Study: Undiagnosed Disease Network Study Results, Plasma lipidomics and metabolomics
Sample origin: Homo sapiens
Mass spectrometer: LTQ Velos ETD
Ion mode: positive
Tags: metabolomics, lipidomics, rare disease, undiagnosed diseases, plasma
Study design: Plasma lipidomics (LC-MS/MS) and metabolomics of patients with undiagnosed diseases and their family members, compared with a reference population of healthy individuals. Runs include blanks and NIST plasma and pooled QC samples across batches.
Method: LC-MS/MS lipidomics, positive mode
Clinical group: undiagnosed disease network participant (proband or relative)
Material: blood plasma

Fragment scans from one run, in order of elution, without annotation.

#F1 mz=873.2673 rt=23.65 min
813.6688; 1.00
814.6752; 0.55
855.6569; 0.42
812.8845; 0.29
690.5709; 0.25
689.6830; 0.22
854.6843; 0.18
856.5983; 0.11
829.5673; 0.08
732.7441; 0.07
843.0070; 0.06
749.7079; 0.06
828.4326; 0.06
441.3788; 0.05
717.7449; 0.05
743.5510; 0.05
309.2490; 0.05
427.6958; 0.05
325.0957; 0.05
826.8887; 0.05
601.4382; 0.05
659.6115; 0.05

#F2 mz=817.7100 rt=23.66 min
184.0341; 1.00
185.0594; 0.29
799.7733; 0.14
186.0376; 0.10
774.7068; 0.03

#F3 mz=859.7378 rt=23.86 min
184.0736; 1.00
385.2751; 0.20
386.2773; 0.20
475.3737; 0.07
104.1070; 0.05
474.3703; 0.05
124.9999; 0.04
93.0698; 0.03
185.0779; 0.03
376.3906; 0.03
841.6122; 0.03
676.5312; 0.03
91.0541; 0.03
781.5604; 0.03
95.0856; 0.03
648.7364; 0.02
145.1024; 0.02
105.0704; 0.02
601.8680; 0.02
489.0793; 0.02

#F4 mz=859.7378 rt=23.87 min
474.4151; 1.00
475.4178; 0.91
841.7080; 0.78
829.8786; 0.42
385.3447; 0.18
800.6528; 0.17
823.7791; 0.15
386.3712; 0.14
621.3691; 0.12
184.0502; 0.12
830.7001; 0.12
850.4800; 0.09
842.7352; 0.09
676.6060; 0.08
718.6409; 0.06
824.8069; 0.06
799.6713; 0.06
469.4547; 0.06
413.2438; 0.05
801.6409; 0.05
572.7221; 0.04
620.2362; 0.04

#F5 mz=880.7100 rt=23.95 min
184.0405; 1.00
185.0456; 0.19
186.0661; 0.05
593.4792; 0.03

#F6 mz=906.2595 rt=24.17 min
355.0705; 1.00
184.0736; 0.95
341.0183; 0.78
221.0847; 0.71
359.0289; 0.63
281.0513; 0.48
149.0451; 0.45
225.0432; 0.39
299.0621; 0.34
429.0889; 0.31
285.0100; 0.26
239.0951; 0.22
415.0368; 0.20
400.9855; 0.19
266.9994; 0.12
147.0659; 0.11
185.0773; 0.10
207.0327; 0.10
167.0553; 0.06
344.9776; 0.06
475.0041; 0.06
418.9963; 0.06

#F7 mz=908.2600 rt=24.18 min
221.0847; 1.00
355.0705; 0.99
341.0178; 0.77
149.0450; 0.73
359.0287; 0.69
281.0512; 0.63
357.0682; 0.58
225.0430; 0.53
356.0710; 0.48
343.0160; 0.45
299.0620; 0.43
342.0184; 0.37
285.0098; 0.35
239.0950; 0.35
361.0267; 0.33
360.0291; 0.27
429.0893; 0.23
282.0521; 0.22
222.0851; 0.22
431.0878; 0.20
147.0659; 0.20
430.0896; 0.19

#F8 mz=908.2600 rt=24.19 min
429.0922; 1.00
431.0873; 0.87
430.0951; 0.63
355.0702; 0.60
357.0470; 0.34
356.0551; 0.27
341.0240; 0.19
281.0421; 0.13
343.0033; 0.13
891.3935; 0.12
341.9857; 0.11
505.1480; 0.07
267.0153; 0.07
890.7721; 0.07
283.0807; 0.05
503.1165; 0.04
268.9882; 0.04
221.0645; 0.04
653.2173; 0.04
889.7974; 0.04
282.0070; 0.04
358.9768; 0.03

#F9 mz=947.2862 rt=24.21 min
863.9207; 1.00
888.8468; 0.34
929.9568; 0.33
930.9692; 0.29
816.9691; 0.28
837.8102; 0.25
931.8973; 0.24
889.7286; 0.23
938.9592; 0.18
838.9485; 0.13
549.4659; 0.13
911.9946; 0.11
873.7579; 0.11
914.9459; 0.10
635.5486; 0.10
764.9015; 0.10
834.0795; 0.09
913.1003; 0.09
853.6903; 0.08
859.8133; 0.08
885.8705; 0.08
707.7397; 0.08

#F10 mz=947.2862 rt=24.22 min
815.8524; 1.00
929.8904; 0.86
928.8665; 0.39
708.6255; 0.39
864.9649; 0.33
888.9474; 0.25
939.0581; 0.25
837.9493; 0.20
911.8690; 0.20
709.7731; 0.17
887.8616; 0.14
930.8630; 0.13
854.2645; 0.13
917.8616; 0.13
921.0125; 0.12
587.6484; 0.12
839.0184; 0.12
547.5241; 0.12
889.8229; 0.12
634.7482; 0.10
839.9161; 0.10
852.7652; 0.09

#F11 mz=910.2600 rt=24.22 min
357.0675; 1.00
221.0845; 0.97
149.0453; 0.80
355.0714; 0.68
341.0182; 0.66
361.0276; 0.65
343.0157; 0.65
356.0714; 0.49
225.0433; 0.49
223.0815; 0.47
281.0510; 0.46
360.0275; 0.44
342.0195; 0.43
359.0313; 0.42
283.0484; 0.36
431.0866; 0.35
358.0695; 0.33
299.0615; 0.32
239.0952; 0.31
282.0523; 0.29
301.0588; 0.28
184.0734; 0.28

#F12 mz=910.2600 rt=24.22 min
431.0843; 1.00
430.1568; 0.55
357.0891; 0.51
432.0812; 0.46
433.0861; 0.43
429.1586; 0.43
355.0611; 0.29
356.0609; 0.26
893.1811; 0.25
358.1548; 0.19
341.1331; 0.15
343.0304; 0.12
892.0339; 0.12
342.1364; 0.11
359.1185; 0.09
281.0905; 0.08
283.0795; 0.08
850.7956; 0.07
344.0773; 0.07
635.4620; 0.07
282.1105; 0.06
873.7959; 0.06

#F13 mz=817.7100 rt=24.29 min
184.0548; 1.00
799.7725; 0.32
185.0830; 0.28
186.0527; 0.12

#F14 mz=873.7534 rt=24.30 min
855.6750; 1.00
635.4882; 0.59
690.7103; 0.49
837.9946; 0.35
856.6593; 0.34
599.5785; 0.25
815.8264; 0.22
814.7413; 0.21
690.0881; 0.20
838.9732; 0.17
184.0670; 0.16
813.9938; 0.16
839.8173; 0.15
711.8889; 0.14
845.1497; 0.12
743.7356; 0.12
865.3151; 0.11
615.5688; 0.10
789.7875; 0.08
812.6468; 0.08
827.9453; 0.08
518.8895; 0.08

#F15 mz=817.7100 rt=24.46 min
184.1074; 1.00
185.0633; 0.29
799.8520; 0.27
186.0680; 0.08
799.2233; 0.03

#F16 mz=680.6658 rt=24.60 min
662.6636; 1.00
622.5975; 0.41
663.5676; 0.31
624.5175; 0.21
604.7028; 0.15
620.4109; 0.12
309.3795; 0.09
621.4282; 0.08
623.3907; 0.07
311.3400; 0.07
567.8884; 0.06
422.4800; 0.06
550.4880; 0.06
644.7172; 0.05
424.1441; 0.05
592.6519; 0.05
672.6536; 0.05
478.0879; 0.05
645.4954; 0.05
396.3753; 0.04
381.4514; 0.04
672.0463; 0.04

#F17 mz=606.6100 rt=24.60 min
265.2722; 1.00
264.2689; 0.92
236.2376; 0.50
237.2410; 0.45
283.2830; 0.26
282.2795; 0.24
266.2746; 0.20
254.2483; 0.12
253.2725; 0.11
255.2518; 0.11
252.2696; 0.11
587.5963; 0.10
588.6014; 0.10
606.6152; 0.10
238.2439; 0.09
224.2377; 0.05
251.2565; 0.05
340.3570; 0.05
284.2845; 0.05
225.2408; 0.05
250.2533; 0.05
95.0854; 0.03

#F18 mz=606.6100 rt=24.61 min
587.7405; 1.00
588.6782; 0.84
265.3084; 0.39
264.3277; 0.34
236.2988; 0.18
237.2847; 0.16
575.7244; 0.14
576.7068; 0.11
266.3025; 0.11
283.3379; 0.05
341.4241; 0.04
586.8615; 0.04
238.2423; 0.03
254.2845; 0.02

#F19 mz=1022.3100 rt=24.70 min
1004.9864; 1.00
1004.0884; 0.74
664.8634; 0.68
962.6129; 0.61
977.9670; 0.36
840.6504; 0.33
852.6981; 0.31
959.9882; 0.29
653.0818; 0.28
1005.9139; 0.28
661.6455; 0.27
522.6599; 0.26
933.6497; 0.24
963.8399; 0.23
958.3199; 0.23
986.1207; 0.23
835.7721; 0.22
630.0198; 0.21
690.4736; 0.20
937.5964; 0.19
673.4229; 0.19
710.6488; 0.19

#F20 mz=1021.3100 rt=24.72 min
1003.0746; 1.00
663.7358; 0.73
1003.8346; 0.50
961.8711; 0.50
960.9017; 0.42
888.9338; 0.31
962.9714; 0.29
936.0292; 0.29
838.9153; 0.26
891.8308; 0.25
853.8022; 0.25
851.5931; 0.25
878.8748; 0.24
844.7286; 0.23
527.3497; 0.21
867.0107; 0.21
1012.0063; 0.20
446.3583; 0.20
529.5104; 0.19
985.7330; 0.19
738.6654; 0.18
983.9435; 0.17

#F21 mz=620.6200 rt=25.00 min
265.2723; 1.00
264.2689; 0.93
283.2829; 0.27
282.2796; 0.24
266.2749; 0.21
251.2568; 0.19
620.6212; 0.18
250.2534; 0.18
253.2724; 0.12
252.2705; 0.10
601.6120; 0.07
602.6180; 0.06
284.2856; 0.05
268.2641; 0.05
269.2672; 0.05
354.3743; 0.04
355.3769; 0.04
238.2536; 0.02
254.2756; 0.02

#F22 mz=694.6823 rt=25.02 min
676.6001; 1.00
311.3039; 0.47
309.3115; 0.43
636.6027; 0.34
677.5349; 0.33
634.5027; 0.16
658.7350; 0.12
685.9880; 0.12
618.5832; 0.11
635.4539; 0.08
659.5255; 0.07
637.5069; 0.06
385.4371; 0.05
607.3521; 0.05
649.3861; 0.05
310.2760; 0.05
423.3486; 0.04
650.3810; 0.04
666.4218; 0.04
479.1569; 0.04
580.6997; 0.04
565.6168; 0.04

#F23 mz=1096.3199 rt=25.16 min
788.7904; 1.00
1079.9718; 0.60
787.8878; 0.59
1036.9957; 0.52
1078.0458; 0.43
1079.2657; 0.39
1011.0696; 0.36
686.6934; 0.35
975.8846; 0.35
789.6573; 0.32
699.4128; 0.30
601.7134; 0.30
428.0415; 0.28
955.7877; 0.27
983.0948; 0.27
1028.3254; 0.24
1038.0936; 0.24
814.8567; 0.24
1054.3899; 0.22
812.8528; 0.21
770.7028; 0.20
882.7302; 0.20

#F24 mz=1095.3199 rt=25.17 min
787.7316; 1.00
1035.9584; 0.53
428.3163; 0.49
1076.8964; 0.49
1010.8173; 0.49
1036.8333; 0.43
1077.9280; 0.42
1034.9146; 0.39
813.7541; 0.39
1032.2054; 0.38
1051.1641; 0.31
788.7386; 0.26
273.2160; 0.25
924.2615; 0.25
785.6646; 0.23
1059.5779; 0.23
352.3336; 0.21
980.0337; 0.20
1074.9742; 0.19
835.7623; 0.17
852.0637; 0.17
1052.1510; 0.16

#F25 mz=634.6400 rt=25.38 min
616.6649; 1.00
265.2911; 0.43
264.3065; 0.35
615.8149; 0.33
266.2698; 0.15
604.6613; 0.14
603.6971; 0.05
283.2749; 0.04
369.4056; 0.04
614.8658; 0.03
282.2734; 0.03
368.3842; 0.03
617.4688; 0.02

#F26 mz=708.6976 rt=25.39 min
650.6527; 1.00
663.5493; 0.45
632.8003; 0.44
690.6973; 0.42
691.5743; 0.21
662.4815; 0.12
409.4520; 0.11
632.1819; 0.08
664.8577; 0.08
649.4733; 0.07
437.3220; 0.06
579.5062; 0.06
648.6105; 0.05
351.2935; 0.05
578.2167; 0.05
672.7436; 0.04
621.2682; 0.04
521.4048; 0.04
673.6161; 0.04
595.4539; 0.04
380.9913; 0.04
618.5303; 0.03

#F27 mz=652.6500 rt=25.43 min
634.6500; 1.00
311.2948; 0.40
297.2792; 0.36
298.3109; 0.20
284.2951; 0.13
354.3723; 0.09
368.3867; 0.09
280.3006; 0.07
283.2636; 0.07
133.0859; 0.06
266.2856; 0.06
616.6393; 0.05
309.2771; 0.05
316.3226; 0.04
286.2729; 0.04
268.2995; 0.04
264.2688; 0.03
302.3069; 0.03
295.0497; 0.02
154.0831; 0.02
520.5158; 0.02
177.1081; 0.02

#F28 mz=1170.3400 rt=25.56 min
1152.2662; 1.00
1085.7732; 0.31
620.6877; 0.25
1110.2078; 0.20
739.7023; 0.18
982.2084; 0.16
1082.5525; 0.14
1071.0844; 0.14
1112.9164; 0.14
1100.1852; 0.14
671.7939; 0.12
1153.2550; 0.12
1117.2938; 0.12
844.0739; 0.12
914.2911; 0.11
1134.1813; 0.11
530.4775; 0.11
925.5182; 0.08
1162.2101; 0.08
838.1619; 0.08
1053.0402; 0.07
1143.9731; 0.07

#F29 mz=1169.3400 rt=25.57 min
1150.9761; 1.00
1110.4314; 0.50
1152.0499; 0.47
1127.0869; 0.30
1084.7177; 0.28
1111.3218; 0.27
1109.4333; 0.26
995.4850; 0.24
1128.0109; 0.23
895.9124; 0.22
746.8948; 0.21
1121.3187; 0.20
869.6439; 0.20
1118.7863; 0.20
565.5139; 0.19
455.4155; 0.19
874.6948; 0.18
1133.3412; 0.18
529.2885; 0.17
1096.0350; 0.17
999.6681; 0.17
863.4044; 0.16

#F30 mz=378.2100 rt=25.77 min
360.2665; 1.00
361.1695; 0.62
98.9885; 0.30
318.0719; 0.24
319.2261; 0.19
248.1532; 0.16
343.1983; 0.15
123.1395; 0.14
342.2193; 0.13
97.1235; 0.12
332.1975; 0.12
111.1145; 0.12
195.1627; 0.11
115.1163; 0.11
101.1099; 0.11
334.2936; 0.11
109.1443; 0.11
315.3119; 0.09
113.0358; 0.09
359.3203; 0.07
139.1635; 0.07
304.3443; 0.07

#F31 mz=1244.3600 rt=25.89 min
911.2688; 1.00
1184.1367; 0.87
775.7484; 0.48
1187.0876; 0.47
439.1337; 0.39
502.1751; 0.38
1227.9539; 0.37
1008.7021; 0.36
1209.3444; 0.36
709.8282; 0.35
1239.2062; 0.35
387.1957; 0.32
622.4478; 0.31
1026.9299; 0.30
1083.8838; 0.30
1226.8029; 0.30
811.6134; 0.29
1160.9021; 0.29
915.5775; 0.28
1237.0389; 0.28
1158.9847; 0.27
1093.4956; 0.26

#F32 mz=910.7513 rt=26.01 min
893.7700; 1.00
601.5912; 0.93
599.5562; 0.44
875.7804; 0.11
611.6141; 0.05
613.5270; 0.04
892.2593; 0.03
615.5861; 0.02
597.5085; 0.02
729.6437; 0.02
894.4239; 0.02

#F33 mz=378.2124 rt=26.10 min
335.8311; 1.00
141.0916; 0.67
123.0805; 0.66
99.0442; 0.66
101.0589; 0.56
115.0757; 0.49
131.0704; 0.49
135.1167; 0.39
341.1964; 0.38
360.2644; 0.38
277.8166; 0.38
360.1114; 0.37
360.2075; 0.37
97.0645; 0.36
95.0457; 0.35
273.8249; 0.35
136.1707; 0.32

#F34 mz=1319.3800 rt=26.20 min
1302.2183; 1.00
1063.9674; 0.70
1205.8695; 0.38
612.0331; 0.37
1262.4189; 0.33
982.8372; 0.29
1085.9918; 0.29
889.8605; 0.28
827.0562; 0.28
1281.2229; 0.28
1270.7670; 0.27
1259.0105; 0.26
691.5309; 0.26
1034.0239; 0.26
1207.9541; 0.23
1269.1897; 0.21
1300.6648; 0.16
1281.8390; 0.16
1116.4448; 0.15
1112.2711; 0.14
1047.7013; 0.13
949.5780; 0.13

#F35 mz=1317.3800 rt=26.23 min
1298.9846; 1.00
1299.9332; 0.72
1257.1608; 0.64
1258.1718; 0.61
1232.5092; 0.57
1267.2091; 0.53
1279.6449; 0.33
1255.2386; 0.32
1228.4224; 0.31
1287.4926; 0.30
1005.0635; 0.29
1241.4205; 0.28
1301.3842; 0.26
1290.3762; 0.25
1260.2156; 0.25
1259.0511; 0.24
549.1301; 0.23
1079.8960; 0.23
929.4666; 0.22
1051.0603; 0.22
1060.9841; 0.22
1131.5536; 0.22

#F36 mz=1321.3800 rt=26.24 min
1261.2324; 1.00
1303.1552; 0.67
1304.0032; 0.56
1236.9421; 0.53
1262.1539; 0.41
1216.6998; 0.34
1219.3228; 0.33
1318.6805; 0.32
1263.7349; 0.31
1266.8390; 0.29
949.9725; 0.28
1285.5745; 0.27
1052.1072; 0.24
633.1074; 0.22
1235.9124; 0.21
1207.3019; 0.21
993.0568; 0.20
1131.3752; 0.20
1021.7770; 0.20
1283.9352; 0.19
1160.9659; 0.18
734.1216; 0.18

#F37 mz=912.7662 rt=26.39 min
601.6142; 1.00
895.8184; 0.79
877.8693; 0.05
613.5432; 0.04
615.5523; 0.03
599.7027; 0.03
277.3122; 0.02

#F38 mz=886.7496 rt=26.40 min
575.5816; 1.00
869.8890; 0.71
869.2473; 0.13
577.6156; 0.06
851.8860; 0.05
613.5538; 0.05
868.0822; 0.03
277.2095; 0.02

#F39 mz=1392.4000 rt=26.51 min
1374.3788; 1.00
1307.0929; 0.85
1225.1238; 0.62
1330.5516; 0.48
1345.2638; 0.43
1375.3098; 0.42
1188.5802; 0.41
1292.2307; 0.38
911.7197; 0.37
1261.0228; 0.36
1354.2242; 0.30
1317.5515; 0.30
992.2014; 0.24
1334.5652; 0.22
1107.9899; 0.21
1304.4652; 0.18
513.4173; 0.18
1182.0809; 0.18
1113.6461; 0.17
804.9725; 0.17
1000.5959; 0.16
1018.2423; 0.16

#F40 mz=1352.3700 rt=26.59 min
355.0580; 1.00
429.1157; 0.80
503.1248; 0.48
431.1053; 0.35
341.0607; 0.31
430.1733; 0.31
1335.3995; 0.26
356.0775; 0.25
357.1676; 0.23
505.1882; 0.22
281.1185; 0.20
504.1713; 0.15
415.1387; 0.15
324.9578; 0.15
343.0296; 0.13
1333.9515; 0.13
282.1512; 0.10
1334.7704; 0.10
369.2852; 0.07
1234.5472; 0.06
327.0041; 0.05
359.0670; 0.05

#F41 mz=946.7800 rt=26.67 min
624.5695; 1.00
929.8099; 0.93
625.5717; 0.78
928.7726; 0.74
626.5735; 0.54
623.5571; 0.43
627.5651; 0.34
600.5558; 0.20
599.5582; 0.13
598.5452; 0.11
601.5535; 0.11
622.5095; 0.10
337.2414; 0.10
339.2972; 0.10
648.5125; 0.09
649.5513; 0.08
647.5465; 0.08
911.8960; 0.08
340.2888; 0.07
338.2729; 0.07
646.5206; 0.07
910.8372; 0.06

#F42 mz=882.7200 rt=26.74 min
865.8218; 1.00
587.5493; 0.23
597.5183; 0.22
585.5231; 0.19
601.5647; 0.09
865.0055; 0.06
847.7821; 0.05
599.4980; 0.05
824.8943; 0.04
583.5642; 0.03
797.8502; 0.03
719.7534; 0.03

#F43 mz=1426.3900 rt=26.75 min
355.0319; 1.00
429.1151; 0.96
503.1432; 0.51
430.1711; 0.43
341.0847; 0.37
356.1067; 0.33
431.1898; 0.29
504.1283; 0.27
325.0622; 0.20
357.0432; 0.20
505.1466; 0.17
342.0305; 0.12
1409.3610; 0.12
343.0388; 0.10
326.9886; 0.09
1408.4185; 0.09
414.9631; 0.08
369.1937; 0.07
1393.5540; 0.05
578.4841; 0.04
359.0161; 0.04
326.0121; 0.04

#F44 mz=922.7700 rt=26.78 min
905.9377; 1.00
601.6350; 0.48
600.6287; 0.46
904.9788; 0.22
599.6559; 0.20
624.6285; 0.17
625.6282; 0.15
602.6475; 0.13
603.6290; 0.09
623.6483; 0.08
887.9176; 0.07
627.6482; 0.06
626.6347; 0.05
622.6402; 0.04
649.6387; 0.04
574.6542; 0.03
598.6070; 0.03
287.3033; 0.03
648.7181; 0.03
337.3660; 0.02

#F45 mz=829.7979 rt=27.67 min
570.5471; 1.00
523.4722; 0.45
225.2214; 0.10
272.2963; 0.08
95.0853; 0.08
109.1011; 0.04
123.1168; 0.03
299.2584; 0.03
135.1162; 0.02

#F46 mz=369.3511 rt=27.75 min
369.3565; 1.00
243.2216; 0.42
161.1301; 0.28
287.2563; 0.25
233.2019; 0.24
135.1042; 0.21
203.1840; 0.21
257.2191; 0.20
259.2276; 0.19
147.0976; 0.19
273.2247; 0.18
189.1854; 0.18
215.1586; 0.14
229.1796; 0.13
175.1636; 0.13
149.1236; 0.13
247.2180; 0.11
219.2520; 0.11
205.2019; 0.09
313.3143; 0.08
217.2689; 0.08
285.2504; 0.06

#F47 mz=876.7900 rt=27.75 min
602.6369; 1.00
576.6232; 0.84
577.5930; 0.78
859.8432; 0.76
578.5728; 0.66
603.6013; 0.65
858.8767; 0.50
579.5603; 0.39
575.6485; 0.34
601.6403; 0.33
604.5830; 0.15
605.5742; 0.11
841.8486; 0.10
840.8329; 0.07

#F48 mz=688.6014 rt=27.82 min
369.3632; 1.00
671.6022; 0.25
688.6020; 0.21
670.6091; 0.06
370.0178; 0.04

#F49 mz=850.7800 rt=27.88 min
577.5901; 1.00
576.6117; 0.84
552.6082; 0.77
553.5922; 0.77
551.6233; 0.34
575.6011; 0.20
833.8853; 0.16
550.5649; 0.11
579.6838; 0.10
578.6067; 0.08
815.8466; 0.05
549.5796; 0.04

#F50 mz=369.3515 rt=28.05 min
369.3468; 1.00
243.1944; 0.43
287.2741; 0.28
161.1020; 0.26
233.2268; 0.24
203.1815; 0.22
259.2098; 0.22
257.2410; 0.22
135.1052; 0.21
147.1263; 0.19
189.1586; 0.18
273.2652; 0.16
175.2231; 0.16
215.1623; 0.15
149.1302; 0.13
219.2153; 0.12
229.1898; 0.11
247.3125; 0.10
205.2135; 0.09
217.1501; 0.08
313.3524; 0.07
179.2294; 0.07

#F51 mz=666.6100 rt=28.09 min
370.3948; 1.00
649.6432; 0.28
648.7275; 0.23
311.3191; 0.20
610.4549; 0.16
609.4109; 0.05
607.5428; 0.05
608.6276; 0.04
658.0175; 0.04
368.7677; 0.03
554.4860; 0.02
579.4209; 0.02
434.1643; 0.02
481.4423; 0.02
606.5896; 0.02

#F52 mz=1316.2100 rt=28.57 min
1298.1572; 1.00
1299.2159; 0.40
1253.6194; 0.39
1256.1053; 0.36
792.4987; 0.31
671.1472; 0.25
1127.1174; 0.25
1227.0181; 0.22
871.9276; 0.19
1018.3713; 0.19
1009.6221; 0.17
1178.9406; 0.15
1199.4713; 0.14
1268.0046; 0.11
837.8740; 0.11
1185.1025; 0.10
1159.8571; 0.07
898.6905; 0.07
506.6791; 0.07
911.5295; 0.05

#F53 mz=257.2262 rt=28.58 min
175.1306; 1.00
161.1307; 0.84
201.1619; 0.50
147.0691; 0.50
135.1050; 0.47
149.1141; 0.37
121.1089; 0.32
215.1325; 0.15
95.0929; 0.15
187.1694; 0.15
133.0958; 0.11
229.2308; 0.10
109.0982; 0.08
163.1496; 0.07
107.0469; 0.06
81.0555; 0.05
123.1443; 0.05
173.1127; 0.05
159.0763; 0.05

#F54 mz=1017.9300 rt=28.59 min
369.3665; 1.00
649.6912; 0.61
647.6853; 0.30
493.5330; 0.09
565.5589; 0.08
737.8298; 0.05
729.8191; 0.05
369.9747; 0.04
661.7389; 0.03
243.2894; 0.03
287.2759; 0.03
635.6990; 0.02
259.2067; 0.02

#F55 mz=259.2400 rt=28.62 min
203.1820; 1.00
147.1188; 0.73
189.1786; 0.42
133.0915; 0.41
175.1487; 0.40
161.1693; 0.34
149.1510; 0.30
163.1469; 0.27
177.1891; 0.19
95.1300; 0.17
109.1102; 0.16
119.0965; 0.15
217.1663; 0.14
135.1077; 0.11
121.0799; 0.11
151.1692; 0.09
107.0527; 0.09
123.1642; 0.08
105.0559; 0.07
81.0919; 0.07
137.1511; 0.07
165.1610; 0.06

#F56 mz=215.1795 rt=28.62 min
159.1105; 1.00
133.1295; 0.76
173.1388; 0.52
145.0933; 0.50
119.1237; 0.47
121.0993; 0.44
105.1388; 0.27
107.1376; 0.21
135.1073; 0.15
147.0908; 0.14
131.1029; 0.09
93.1206; 0.06
157.1518; 0.02

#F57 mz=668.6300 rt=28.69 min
370.3582; 1.00
371.4241; 0.65
369.3863; 0.38
311.2964; 0.15
651.6647; 0.08
283.2730; 0.08
650.6818; 0.07
436.0876; 0.05
409.2088; 0.02
538.5609; 0.02
610.2809; 0.02

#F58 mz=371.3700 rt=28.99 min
371.3723; 1.00
149.1674; 0.24
261.2925; 0.22
135.1414; 0.21
163.1939; 0.21
203.2052; 0.17
259.2756; 0.16
177.1929; 0.16
217.2612; 0.15
189.2072; 0.14
207.2654; 0.14
245.2601; 0.14
231.2789; 0.14
275.3023; 0.13
247.2742; 0.13
109.1403; 0.13
151.1581; 0.12
205.2299; 0.12
165.1775; 0.12
233.2285; 0.12
289.3358; 0.11
191.2254; 0.11

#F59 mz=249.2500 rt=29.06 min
132.1239; 1.00
118.0899; 0.29
231.1223; 0.09

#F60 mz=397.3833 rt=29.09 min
397.3799; 1.00
243.2083; 0.43
257.2278; 0.35
203.1879; 0.27
161.1357; 0.26
261.2754; 0.24
315.3086; 0.24
135.1140; 0.23
189.1606; 0.23
287.2643; 0.22
147.1120; 0.18
149.1490; 0.17
175.1249; 0.17
299.2467; 0.16
301.3147; 0.16
215.1520; 0.15
229.1947; 0.15
285.2510; 0.15
275.2886; 0.11
247.2632; 0.11
217.1754; 0.10
163.1601; 0.10

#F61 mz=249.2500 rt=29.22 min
132.1113; 1.00
118.1243; 0.27
231.1465; 0.09
189.1593; 0.02

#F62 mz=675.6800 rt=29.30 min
675.6736; 1.00
306.2341; 0.43
305.2820; 0.33
307.2500; 0.18
369.4036; 0.04
657.5342; 0.03
658.6199; 0.02
371.4327; 0.01
617.5657; 0.01

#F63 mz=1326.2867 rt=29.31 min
674.6277; 1.00
983.7363; 0.42
1205.8071; 0.36
879.6039; 0.33
677.4114; 0.33
1277.8309; 0.31
870.5890; 0.29
816.9951; 0.27
1271.5532; 0.27
1055.0436; 0.26
1234.0814; 0.26
327.4010; 0.25
1268.1357; 0.25
1149.8446; 0.23
1181.8800; 0.23
1192.9009; 0.21
1310.2450; 0.16
675.7743; 0.15
534.0731; 0.13
597.7083; 0.13
995.0471; 0.13
877.5268; 0.12
